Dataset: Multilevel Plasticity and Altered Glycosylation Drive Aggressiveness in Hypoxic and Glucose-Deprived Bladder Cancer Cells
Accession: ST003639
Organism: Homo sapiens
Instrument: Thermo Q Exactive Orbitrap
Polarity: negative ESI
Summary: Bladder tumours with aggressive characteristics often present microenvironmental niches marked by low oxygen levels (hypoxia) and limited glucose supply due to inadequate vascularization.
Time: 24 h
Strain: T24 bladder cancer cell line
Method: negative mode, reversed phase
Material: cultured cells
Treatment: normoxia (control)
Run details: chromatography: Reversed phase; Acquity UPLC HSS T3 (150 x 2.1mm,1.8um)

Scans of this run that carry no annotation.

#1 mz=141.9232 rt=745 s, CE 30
99.925/1.00; 100.925/0.07; 109.933/0.12; 141.923/0.09

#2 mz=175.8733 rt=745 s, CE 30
95.916/1.00

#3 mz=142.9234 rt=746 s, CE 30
79.956/1.00; 99.925/0.06; 100.925/0.06

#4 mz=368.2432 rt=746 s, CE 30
61.987/1.00; 75.965/0.05; 77.988/0.05; 164.917/0.08; 164.959/0.06; 368.247/0.09

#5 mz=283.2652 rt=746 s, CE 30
60.055/0.01; 164.917/0.01; 253.045/0.01; 273.768/0.01; 283.265/1.00

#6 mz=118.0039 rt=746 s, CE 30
66.009/1.00; 100.925/0.07; 118.004/0.15

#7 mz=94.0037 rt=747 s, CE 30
66.009/0.18; 67.001/0.13; 79.956/0.28; 94.004/1.00

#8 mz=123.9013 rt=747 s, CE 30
65.997/0.08; 79.956/0.07; 94.980/0.19; 96.019/0.21; 96.959/0.29; 123.901/1.00

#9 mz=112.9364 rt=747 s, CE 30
68.995/1.00; 95.951/0.10

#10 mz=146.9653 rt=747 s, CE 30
61.987/1.00

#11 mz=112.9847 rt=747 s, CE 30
68.995/1.00; 95.951/0.09

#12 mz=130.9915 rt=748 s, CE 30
61.987/1.00

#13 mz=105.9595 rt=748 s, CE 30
55.941/0.01; 65.013/0.04; 105.960/1.00

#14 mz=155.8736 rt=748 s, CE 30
57.975/1.00; 77.005/0.35; 80.964/0.46; 85.003/0.36; 93.001/0.07; 96.959/0.08; 108.990/0.09; 113.926/0.07
128.010/0.06; 155.874/1.00

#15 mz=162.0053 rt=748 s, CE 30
61.987/0.10; 66.009/0.30; 115.920/1.00; 116.920/0.09; 118.015/0.45

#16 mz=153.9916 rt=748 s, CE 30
59.005/0.05; 68.995/0.05; 80.964/0.05; 85.003/0.69; 87.927/0.05; 87.999/1.00; 96.959/0.08; 102.029/0.06
127.025/0.95; 153.992/0.78

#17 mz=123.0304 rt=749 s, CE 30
65.997/0.09; 79.956/0.25; 94.980/0.10; 96.019/1.00

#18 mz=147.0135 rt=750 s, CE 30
61.987/1.00

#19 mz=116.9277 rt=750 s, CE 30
66.009/0.15; 90.009/0.03; 99.925/0.29; 100.925/0.03; 116.928/1.00

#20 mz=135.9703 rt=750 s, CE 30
65.013/0.06; 66.009/0.05; 80.964/0.05; 93.020/0.06; 109.941/1.00; 135.970/0.22

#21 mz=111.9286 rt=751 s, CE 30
63.961/0.13; 68.995/1.00; 79.956/0.64; 95.951/0.12; 111.929/0.16

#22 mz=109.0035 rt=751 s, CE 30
66.009/0.65; 69.083/0.56; 81.993/1.00; 109.004/0.85

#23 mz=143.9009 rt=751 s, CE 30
79.956/1.00

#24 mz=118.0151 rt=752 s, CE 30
66.009/1.00; 100.925/0.07; 118.015/0.73

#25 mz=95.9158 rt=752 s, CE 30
79.956/0.03; 95.916/1.00

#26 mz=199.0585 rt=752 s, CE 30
61.987/1.00

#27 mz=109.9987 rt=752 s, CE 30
65.997/0.02; 99.925/0.04; 109.999/1.00

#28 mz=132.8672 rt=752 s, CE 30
68.995/0.61; 71.013/0.04; 90.009/0.04; 106.004/0.05; 112.985/0.20; 115.003/0.05; 115.920/0.41; 132.867/1.00

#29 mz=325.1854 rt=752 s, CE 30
77.985/0.03; 85.941/0.03; 103.925/0.03; 164.909/0.14; 183.013/0.21; 206.081/0.04; 261.175/0.04; 325.186/1.00

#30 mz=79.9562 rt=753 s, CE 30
79.956/1.00

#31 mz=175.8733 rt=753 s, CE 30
95.916/1.00

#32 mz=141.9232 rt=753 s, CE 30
99.925/1.00; 100.925/0.08; 109.933/0.11; 141.923/0.07

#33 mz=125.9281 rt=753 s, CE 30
124.991/0.04; 125.899/0.14; 125.928/1.00

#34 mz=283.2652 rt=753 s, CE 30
51.948/0.01; 64.083/0.01; 110.133/0.02; 143.839/0.01; 164.909/0.03; 251.222/0.02; 257.226/0.02; 283.265/1.00

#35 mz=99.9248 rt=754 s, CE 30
71.105/0.01; 82.870/0.01; 92.929/0.01; 99.925/1.00

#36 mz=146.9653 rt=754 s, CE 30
61.987/1.00

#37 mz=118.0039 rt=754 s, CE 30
66.009/1.00; 100.925/0.08; 118.004/0.16

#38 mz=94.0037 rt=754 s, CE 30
50.054/0.11; 66.009/0.29; 70.918/0.14; 79.956/0.85; 94.004/1.00

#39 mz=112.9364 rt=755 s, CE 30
68.995/1.00; 95.951/0.10

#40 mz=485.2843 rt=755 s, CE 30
58.935/0.06; 79.956/0.17; 85.024/0.06; 144.854/0.06; 164.910/0.13; 208.826/0.07; 214.145/0.08; 431.994/0.10
485.285/1.00

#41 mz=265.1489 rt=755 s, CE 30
96.959/0.83; 164.903/0.04; 164.915/0.07; 265.149/1.00

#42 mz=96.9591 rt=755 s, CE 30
60.138/0.01; 67.390/0.01; 79.956/0.04; 96.959/1.00

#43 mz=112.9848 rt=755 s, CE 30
68.995/1.00; 95.951/0.13

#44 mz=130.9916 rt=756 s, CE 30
61.987/1.00

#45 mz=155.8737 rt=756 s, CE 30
57.974/1.00; 68.079/0.04; 77.005/0.26; 80.964/0.35; 85.003/0.30; 93.000/0.04; 96.959/0.05; 108.990/0.14
113.926/0.16; 155.874/0.90

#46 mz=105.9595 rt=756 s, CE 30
65.013/0.04; 102.916/0.02; 105.960/1.00

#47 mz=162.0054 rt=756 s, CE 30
61.987/0.09; 66.009/0.30; 115.920/1.00; 116.920/0.08; 118.015/0.45

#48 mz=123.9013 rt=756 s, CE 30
57.974/0.06; 65.997/0.18; 79.956/0.07; 94.980/0.09; 96.019/0.29; 96.959/0.18; 123.901/1.00

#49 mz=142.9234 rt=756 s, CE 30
79.956/1.00

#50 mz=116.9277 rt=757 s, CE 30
66.009/0.16; 90.009/0.03; 99.925/0.24; 100.925/0.02; 116.928/1.00

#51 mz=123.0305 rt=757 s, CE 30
79.956/0.24; 96.019/1.00

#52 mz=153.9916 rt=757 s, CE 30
64.987/0.04; 66.009/0.08; 75.008/0.05; 78.028/0.04; 85.003/0.64; 87.999/1.00; 96.959/0.17; 103.994/0.07
127.025/0.85; 153.992/0.84

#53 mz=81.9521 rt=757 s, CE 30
66.958/0.01; 79.107/0.01; 81.952/1.00

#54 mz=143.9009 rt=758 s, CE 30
79.956/1.00

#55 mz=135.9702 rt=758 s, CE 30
65.013/0.04; 80.964/0.04; 109.941/1.00; 135.970/0.16

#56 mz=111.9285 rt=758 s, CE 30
63.961/0.19; 68.995/1.00; 79.956/0.75; 95.951/0.15; 111.929/0.19

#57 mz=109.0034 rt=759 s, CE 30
65.013/0.47; 81.992/0.86; 99.925/0.62; 109.004/1.00

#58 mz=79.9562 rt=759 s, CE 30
79.956/1.00; 79.977/0.01

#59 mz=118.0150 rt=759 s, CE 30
66.009/1.00; 100.925/0.06; 118.015/0.66

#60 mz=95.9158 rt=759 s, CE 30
63.943/0.01; 79.956/0.04; 95.916/1.00

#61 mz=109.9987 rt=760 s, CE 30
65.997/0.02; 66.009/0.03; 74.054/0.02; 99.925/0.05; 109.999/1.00

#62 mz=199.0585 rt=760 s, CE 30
61.987/1.00

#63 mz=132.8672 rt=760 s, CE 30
65.013/0.03; 68.995/0.65; 72.965/0.03; 97.903/0.03; 98.087/0.03; 106.004/0.03; 112.985/0.18; 115.003/0.04
115.920/0.39; 132.867/1.00

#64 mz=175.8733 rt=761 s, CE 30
95.916/1.00

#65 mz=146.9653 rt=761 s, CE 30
61.987/1.00

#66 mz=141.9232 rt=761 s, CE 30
99.925/1.00; 100.925/0.07; 109.933/0.14; 141.923/0.05

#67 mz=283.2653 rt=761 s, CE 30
56.965/0.02; 164.902/0.07; 164.965/0.04; 283.265/1.00

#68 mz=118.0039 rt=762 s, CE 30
66.009/1.00; 100.925/0.05; 118.004/0.13

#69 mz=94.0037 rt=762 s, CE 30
51.018/0.13; 66.009/0.37; 79.956/0.36; 91.026/0.17; 94.004/1.00

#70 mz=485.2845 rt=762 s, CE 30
66.025/0.03; 79.956/0.11; 98.125/0.04; 164.908/0.08; 164.959/0.04; 191.992/0.04; 431.974/0.06; 485.284/1.00

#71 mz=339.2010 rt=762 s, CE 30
72.076/0.04; 75.068/0.04; 164.852/0.07; 182.798/0.05; 183.012/0.33; 339.202/1.00

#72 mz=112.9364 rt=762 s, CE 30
68.995/1.00; 95.951/0.13; 112.936/0.04

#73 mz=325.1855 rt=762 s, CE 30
80.964/0.06; 164.859/0.10; 164.914/0.11; 183.012/0.28; 286.698/0.06; 325.186/1.00

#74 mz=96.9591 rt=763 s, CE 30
79.956/0.05; 96.959/1.00

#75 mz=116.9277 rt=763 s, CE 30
66.009/0.13; 90.009/0.03; 99.925/0.25; 100.925/0.03; 116.928/1.00

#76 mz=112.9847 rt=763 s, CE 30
68.995/1.00; 95.951/0.13

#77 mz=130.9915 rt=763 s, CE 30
61.987/1.00

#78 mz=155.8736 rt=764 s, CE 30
57.975/1.00; 66.008/0.06; 77.005/0.33; 79.956/0.04; 80.964/0.39; 85.003/0.42; 96.959/0.06; 108.990/0.06
113.925/0.13; 155.874/0.82

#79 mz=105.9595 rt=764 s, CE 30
58.888/0.02; 65.013/0.10; 92.020/0.02; 101.932/0.02; 105.960/1.00

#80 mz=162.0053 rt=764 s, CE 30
61.987/0.10; 66.009/0.32; 115.920/1.00; 116.920/0.10; 118.015/0.49

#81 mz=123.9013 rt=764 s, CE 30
51.902/0.03; 65.927/0.03; 65.997/0.06; 79.956/0.09; 94.049/0.04; 94.980/0.15; 96.019/0.32; 96.959/0.23
123.901/1.00

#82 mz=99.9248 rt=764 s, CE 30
53.296/0.01; 61.036/0.01; 67.970/0.01; 70.586/0.01; 80.127/0.02; 84.228/0.01; 91.519/0.01; 99.925/1.00

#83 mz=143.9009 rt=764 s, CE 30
79.956/1.00

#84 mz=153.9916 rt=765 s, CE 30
66.009/0.06; 71.054/0.04; 76.951/0.04; 85.003/0.65; 87.999/1.00; 96.959/0.18; 127.026/0.69; 153.992/0.73

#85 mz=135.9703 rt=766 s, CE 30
80.964/0.04; 109.941/1.00; 135.970/0.17

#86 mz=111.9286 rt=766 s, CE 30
63.961/0.22; 68.995/1.00; 79.956/0.62; 95.951/0.15; 111.929/0.19

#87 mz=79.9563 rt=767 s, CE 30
79.956/1.00

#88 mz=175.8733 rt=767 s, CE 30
79.956/0.04; 95.916/1.00

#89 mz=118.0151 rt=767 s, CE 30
66.009/1.00; 100.925/0.06; 118.015/0.75

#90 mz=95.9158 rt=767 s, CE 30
79.956/0.04; 95.916/1.00

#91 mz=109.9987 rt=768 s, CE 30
66.009/0.02; 99.925/0.05; 109.999/1.00

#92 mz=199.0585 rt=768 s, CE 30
61.987/1.00

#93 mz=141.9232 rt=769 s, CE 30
99.925/1.00; 100.925/0.07; 109.933/0.11; 141.923/0.08

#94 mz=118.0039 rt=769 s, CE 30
66.009/1.00; 100.925/0.07; 118.004/0.15

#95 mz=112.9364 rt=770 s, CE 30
68.995/1.00; 95.951/0.14; 112.936/0.04

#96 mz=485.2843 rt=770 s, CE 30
79.956/0.14; 81.926/0.06; 164.904/0.10; 164.945/0.07; 485.286/1.00

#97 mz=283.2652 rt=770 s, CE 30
59.927/0.03; 62.957/0.04; 164.900/0.08; 258.159/0.05; 283.265/1.00

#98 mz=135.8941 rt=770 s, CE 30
109.941/1.00; 135.894/0.09

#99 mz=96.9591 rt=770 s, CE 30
79.956/0.07; 96.959/1.00

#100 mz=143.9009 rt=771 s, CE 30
79.956/1.00
